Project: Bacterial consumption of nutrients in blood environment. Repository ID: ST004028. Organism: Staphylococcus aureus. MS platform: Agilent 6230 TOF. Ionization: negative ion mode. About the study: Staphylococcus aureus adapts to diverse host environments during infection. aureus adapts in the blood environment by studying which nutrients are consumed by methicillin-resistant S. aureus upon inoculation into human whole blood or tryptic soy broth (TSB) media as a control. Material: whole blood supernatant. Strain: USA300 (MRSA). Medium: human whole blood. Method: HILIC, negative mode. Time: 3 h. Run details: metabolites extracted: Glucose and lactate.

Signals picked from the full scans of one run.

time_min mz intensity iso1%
3.27 139.013 8.9e3 -
3.27 480.152 7.7e3 -
3.27 353.209 6.8e3 -
3.29 130.955 2.9e4 -
3.29 414.217 8.0e3 -
3.29 741.187 6.3e3 -
3.30 200.096 2.0e4 -
3.30 235.964 1.4e4 -
3.30 270.915 1.0e4 -
3.30 275.073 8.1e3 -
3.30 250.059 7.8e3 -
3.30 351.065 6.5e3 -
3.32 202.093 1.3e4 -
3.32 643.211 8.9e3 -
3.32 175.037 8.9e3 -
3.32 161.041 8.9e3 -
3.32 298.080 8.8e3 -
3.32 581.211 8.8e3 -
3.32 320.088 8.6e3 -
3.32 441.231 6.9e3 -
3.32 301.135 6.2e3 -
3.32 196.031 6.1e3 -
3.34 339.095 1.4e4 -
3.34 282.978 1.1e4 -
3.34 138.883 9.2e3 -
3.34 173.995 7.9e3 -
3.34 551.364 7.6e3 -
3.34 223.046 7.1e3 -
3.35 1037.978 9.1e3 -
3.35 203.045 8.2e3 -
3.35 225.045 7.4e3 -
3.37 154.868 1.8e4 -
3.37 379.086 1.8e4 -
3.37 154.962 1.3e4 -
3.37 151.873 9.1e3 -
3.37 164.007 8.4e3 -
3.37 174.963 7.9e3 -
3.39 277.070 2.3e4 -
3.39 304.089 1.8e4 -
3.39 240.099 1.7e4 -
3.39 376.222 8.2e3 -
3.39 389.124 7.9e3 -
3.39 451.124 6.1e3 -
3.40 469.125 1.2e4 -
3.40 195.039 1.2e4 -
3.40 201.048 1.0e4 -
3.40 279.069 9.5e3 -
3.40 174.833 8.9e3 -
3.42 453.103 2.3e4 24
3.42 420.129 1.6e4 28
3.42 404.107 1.6e4 -
3.42 439.238 1.2e4 -
3.42 100.002 9.2e3 -
3.42 573.065 8.5e3 -
3.42 380.255 8.3e3 -
3.42 511.059 8.0e3 -
3.42 499.307 7.8e3 -
3.42 384.147 6.4e3 -
3.42 422.134 6.4e3 -
3.42 366.154 6.1e3 -
3.44 169.833 1.6e4 -
3.44 237.081 1.5e4 -
3.44 299.146 1.1e4 -
3.44 239.037 8.7e3 -
3.44 216.032 6.9e3 -
3.45 401.129 2.1e4 26
3.45 387.114 1.2e4 -
3.45 214.008 9.1e3 -
3.45 379.147 8.3e3 -
3.47 823.552 1.4e4 49
3.49 498.304 2.4e4 -
3.49 257.818 1.5e4 -
3.49 204.982 9.4e3 -
3.49 149.012 7.4e3 -
3.49 181.947 7.2e3 -
3.49 223.899 7.2e3 -
3.49 511.066 6.2e3 -
3.50 269.129 1.9e4 -
3.50 259.814 9.6e3 -
3.50 173.006 9.1e3 -
3.50 97.966 8.4e3 -
3.50 238.952 7.8e3 -
3.52 571.496 3.5e4 40
3.52 599.522 2.4e4 34
3.52 167.835 1.3e4 -
3.52 138.887 1.0e4 -
3.52 275.071 9.0e3 -
3.52 201.046 8.5e3 -
3.52 274.898 8.1e3 -
3.52 431.128 7.7e3 -
3.52 514.889 6.1e3 -
3.54 154.926 2.3e4 -
3.54 311.051 1.5e4 -
3.54 70.946 1.3e4 -
3.54 738.455 1.2e4 -
3.54 157.978 1.2e4 -
3.54 282.975 9.9e3 -
3.54 167.020 7.4e3 -
3.54 323.162 6.9e3 -
3.55 598.515 3.5e4 -
